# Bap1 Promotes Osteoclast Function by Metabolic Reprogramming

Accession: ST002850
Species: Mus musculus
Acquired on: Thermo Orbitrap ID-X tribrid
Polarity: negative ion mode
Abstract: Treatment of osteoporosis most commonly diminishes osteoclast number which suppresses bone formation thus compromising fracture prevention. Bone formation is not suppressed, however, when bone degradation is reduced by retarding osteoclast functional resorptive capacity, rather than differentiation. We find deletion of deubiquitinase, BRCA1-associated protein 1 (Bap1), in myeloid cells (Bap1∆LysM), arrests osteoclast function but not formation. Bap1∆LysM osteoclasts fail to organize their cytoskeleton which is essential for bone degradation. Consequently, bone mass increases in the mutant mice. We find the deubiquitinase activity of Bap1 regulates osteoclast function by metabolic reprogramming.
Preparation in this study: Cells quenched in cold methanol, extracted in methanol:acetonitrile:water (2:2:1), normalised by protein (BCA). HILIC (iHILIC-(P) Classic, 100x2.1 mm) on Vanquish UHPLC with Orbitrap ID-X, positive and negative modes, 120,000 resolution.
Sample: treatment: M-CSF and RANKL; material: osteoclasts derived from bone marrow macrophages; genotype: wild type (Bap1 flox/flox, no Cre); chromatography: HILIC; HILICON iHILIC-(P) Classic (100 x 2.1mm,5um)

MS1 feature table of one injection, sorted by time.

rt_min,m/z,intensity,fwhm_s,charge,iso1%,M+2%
0.31,98.967,2.9e3,36,-,-,-
0.31,136.077,2.2e3,36,-,-,-
0.31,161.082,1.7e3,23,-,-,-
0.31,358.881,1.6e3,15,-,-,-
0.35,96.977,2.3e4,11,-,-,-
0.35,172.958,2.3e4,31,-,-,-
0.35,154.947,2.3e4,13,-,-,-
0.35,93.001,1.6e4,29,-,-,-
0.35,130.087,1.6e4,23,1,8,-
0.35,126.905,1.5e4,8,-,-,-
0.35,336.898,1.2e4,34,1,21,15
0.35,235.954,9.5e3,34,-,-,-
0.35,585.345,8.0e3,10,1,34,-
0.35,232.925,4.5e3,34,-,-,-
0.35,146.025,3.3e3,36,-,-,-
0.35,156.066,2.8e3,38,-,-,-
0.35,87.004,2.5e3,36,-,-,-
0.35,259.921,2.4e3,34,-,-,-
0.35,129.092,2.0e3,34,-,-,-
0.35,186.113,1.9e3,32,-,-,-
0.38,128.035,3.0e4,13,-,-,-
0.38,74.025,1.9e4,15,-,-,-
0.38,91.040,7.6e3,23,-,-,-
0.38,168.050,3.9e3,36,-,-,-
0.38,440.874,3.8e3,29,-,-,-
0.38,197.958,3.5e3,34,-,-,-
0.38,146.046,3.0e3,38,-,-,-
0.38,255.225,2.1e3,21,-,-,-
0.38,158.082,1.9e3,38,-,-,-
0.38,233.103,1.6e3,32,-,-,-
0.41,138.987,1.8e3,34,-,-,-
0.44,96.985,5.7e3,38,-,-,-
0.47,134.047,1.9e4,31,-,-,-
0.47,208.935,4.1e3,34,-,-,-
0.47,135.971,3.8e3,36,-,-,-
0.47,277.931,2.4e3,21,-,-,-
0.47,173.957,2.4e3,34,-,-,-
0.47,196.910,2.0e3,31,-,-,-
0.47,199.954,1.7e3,31,-,-,-
0.50,83.025,3.5e4,10,-,-,-
0.50,272.883,2.5e4,32,-,-,-
0.50,154.947,2.4e4,21,-,-,-
0.50,258.921,1.3e4,36,-,-,-
0.50,101.024,8.2e3,13,-,-,-
0.50,273.883,4.7e3,32,-,-,-
0.50,157.050,3.1e3,36,-,-,-
0.50,97.066,2.5e3,34,-,-,-
0.50,196.903,2.2e3,34,-,-,-
0.50,358.879,1.9e3,27,-,-,-
0.50,274.881,1.7e3,31,-,-,-
0.50,194.940,1.7e3,27,-,-,-
0.54,96.977,2.3e4,15,-,-,-
0.54,118.927,3.5e3,36,-,-,-
0.54,112.999,2.7e3,36,-,-,-
0.57,117.056,2.4e3,34,-,-,-
0.60,142.041,2.3e3,34,-,-,-
0.60,113.989,2.0e3,34,-,-,-
0.60,196.904,1.8e3,27,-,-,-
0.60,441.872,1.6e3,32,-,-,-
0.63,116.025,4.0e3,38,-,-,-
0.66,170.997,7.1e3,38,-,-,-
0.66,111.045,2.3e3,36,-,-,-
0.66,335.903,2.2e3,13,-,-,-
0.66,350.860,2.0e3,32,-,-,-
0.66,396.866,1.6e3,32,-,-,-
0.70,99.926,1.9e4,38,-,-,-
0.70,195.906,1.8e4,32,-,-,-
0.70,192.911,6.1e3,32,-,-,-
0.70,94.984,2.6e3,19,-,-,-
0.70,141.021,2.6e3,38,-,-,-
0.70,155.947,2.5e3,32,-,-,-
0.70,156.041,2.4e3,36,-,-,-
0.70,380.907,2.3e3,21,-,-,-
0.70,100.926,2.1e3,34,-,-,-
0.70,166.051,1.8e3,34,-,-,-
0.70,439.877,1.7e3,11,-,-,-
0.73,117.929,1.2e4,11,-,-,-
0.73,102.056,5.1e3,38,-,-,-
0.76,87.045,8.6e3,38,-,-,-
0.76,94.983,4.0e3,17,-,-,-
0.76,143.071,3.2e3,36,-,-,-
0.82,776.518,3.8e4,10,-,-,-
0.82,797.528,3.4e4,7,-,-,-
0.82,325.166,2.6e4,10,-,-,-
0.82,280.135,1.8e4,7,-,-,-
0.82,462.757,1.5e4,10,-,-,-
0.85,141.021,4.4e4,7,-,-,-
0.85,750.509,4.1e4,8,-,-,-
0.85,794.536,2.9e4,7,-,-,-
0.85,269.132,2.5e4,7,-,-,-
0.85,433.332,2.3e4,8,-,-,-
0.85,82.041,1.8e4,16,-,-,-
0.88,199.169,3.7e4,8,-,-,-
0.88,760.514,3.5e4,7,-,-,-
0.88,96.977,3.4e4,53,-,-,-
0.88,832.509,3.3e4,8,1,79,-
0.88,134.047,3.3e4,53,-,-,-
0.88,531.273,3.0e4,8,-,-,-
0.88,315.254,3.0e4,10,-,-,-
0.88,236.097,3.0e4,8,-,-,-
0.88,528.274,2.7e4,7,-,-,-
0.88,862.559,2.5e4,7,-,-,-
0.88,848.544,2.5e4,7,-,-,-
0.88,251.202,2.4e4,7,-,-,-
0.88,238.109,2.3e4,13,-,-,-
0.88,234.065,2.3e4,7,-,-,-
0.88,88.004,1.7e4,23,-,-,-
0.90,213.150,4.6e4,10,-,-,-
0.90,209.155,4.5e4,8,-,-,-
0.90,187.134,3.7e4,13,-,-,-
0.90,253.145,3.6e4,8,-,-,-
0.90,270.026,3.4e4,5,-,-,-
0.90,401.087,2.9e4,7,-,-,-
0.90,301.158,2.5e4,7,-,-,-
0.90,220.147,2.3e4,5,-,-,-
0.90,287.223,2.1e4,8,-,-,-
0.90,68.014,2.0e4,15,-,-,-
0.90,74.991,1.8e4,12,-,-,-
0.93,169.123,4.5e4,7,-,-,-
0.93,285.207,4.4e4,8,-,-,-
0.93,95.980,3.8e4,90,-,-,-
0.93,229.145,3.5e4,8,-,-,-
0.93,183.139,3.4e4,8,-,-,-
0.93,199.134,3.4e4,15,-,-,-
0.93,153.092,3.3e4,10,-,-,-
0.93,257.139,2.5e4,13,-,-,-
0.93,243.124,2.5e4,25,-,-,-
0.93,259.119,1.4e4,30,-,-,-
0.96,107.025,4.0e4,8,-,-,-
0.96,301.121,3.8e4,7,-,-,-
0.96,227.129,3.8e4,12,-,-,-
0.96,447.228,3.7e4,8,-,-,-
0.96,331.141,3.6e4,8,-,-,-
0.96,372.213,3.1e4,7,-,-,-
0.96,145.087,2.9e4,7,-,-,-
0.96,172.991,2.8e4,7,-,-,-
0.96,617.328,2.3e4,10,-,-,-
0.96,210.034,2.2e4,7,-,-,-
0.96,271.192,2.0e4,10,-,-,-
0.99,245.140,4.6e4,8,-,-,-
0.99,137.024,3.8e4,7,-,-,-
0.99,263.140,3.5e4,7,-,-,-
0.99,392.219,3.4e4,7,-,-,-
0.99,93.035,2.8e4,12,-,-,-
0.99,261.128,2.4e4,7,-,-,-
0.99,470.299,2.2e4,7,-,-,-
0.99,127.015,2.1e4,27,-,-,-
0.99,392.165,1.9e4,7,-,-,-
0.99,175.098,1.5e4,12,-,-,-
1.02,165.056,4.7e4,7,-,-,-
1.02,385.245,4.4e4,12,-,-,-
1.02,104.025,4.2e4,15,-,-,-
1.02,790.542,4.0e4,13,-,-,-
1.02,332.165,3.1e4,8,-,-,-
1.02,774.546,2.9e4,10,-,-,-
1.02,199.098,2.9e4,20,-,-,-
1.02,429.217,2.6e4,8,-,-,-
1.02,441.272,2.4e4,7,-,-,-
1.02,789.521,1.6e4,8,-,-,-
1.02,93.001,1.5e4,51,-,-,-
1.04,149.061,4.5e4,7,-,-,-
1.04,128.072,4.5e4,5,-,-,-
1.04,766.533,4.4e4,10,-,-,-
1.04,131.071,4.3e4,8,-,-,-
1.04,411.261,4.2e4,12,-,-,-
1.04,405.214,4.0e4,12,-,-,-
1.04,431.251,3.8e4,7,-,-,-
1.04,911.522,3.7e4,5,-,-,-
1.04,415.220,3.7e4,8,-,-,-
1.04,712.292,3.7e4,7,-,-,-
1.04,173.082,3.2e4,10,-,-,-
1.04,344.182,3.1e4,7,-,-,-
1.04,358.180,3.0e4,7,-,-,-
1.04,710.314,2.8e4,5,-,-,-
1.04,399.261,2.8e4,10,-,-,-
1.04,447.192,2.7e4,5,-,-,-
1.04,360.157,2.3e4,7,-,-,-
1.04,206.082,2.2e4,8,-,-,-
1.04,618.326,2.2e4,8,-,-,-
1.04,113.061,2.0e4,18,-,-,-
1.04,482.298,2.0e4,13,-,-,-
1.04,431.230,1.9e4,13,-,-,-
1.04,740.324,1.7e4,8,-,-,-
1.04,223.028,1.7e4,15,-,-,-
1.04,201.077,1.4e4,30,-,-,-
1.04,493.267,1.3e4,7,-,-,-
1.07,159.066,4.4e4,12,-,-,-
1.07,219.175,4.2e4,7,-,-,-
1.07,99.020,4.1e4,58,-,-,-
1.07,400.307,4.0e4,5,-,-,-
1.07,435.225,4.0e4,8,-,-,-
1.07,327.135,3.9e4,5,-,-,-
1.07,423.261,3.9e4,8,-,-,-
1.07,356.280,3.9e4,7,-,-,-
1.07,169.087,3.8e4,10,-,-,-
1.07,383.230,3.7e4,15,-,-,-
1.07,585.343,3.5e4,8,-,-,-
1.07,607.389,3.5e4,7,-,-,-
1.07,172.098,3.2e4,7,-,-,-
1.07,472.278,3.2e4,10,-,-,-
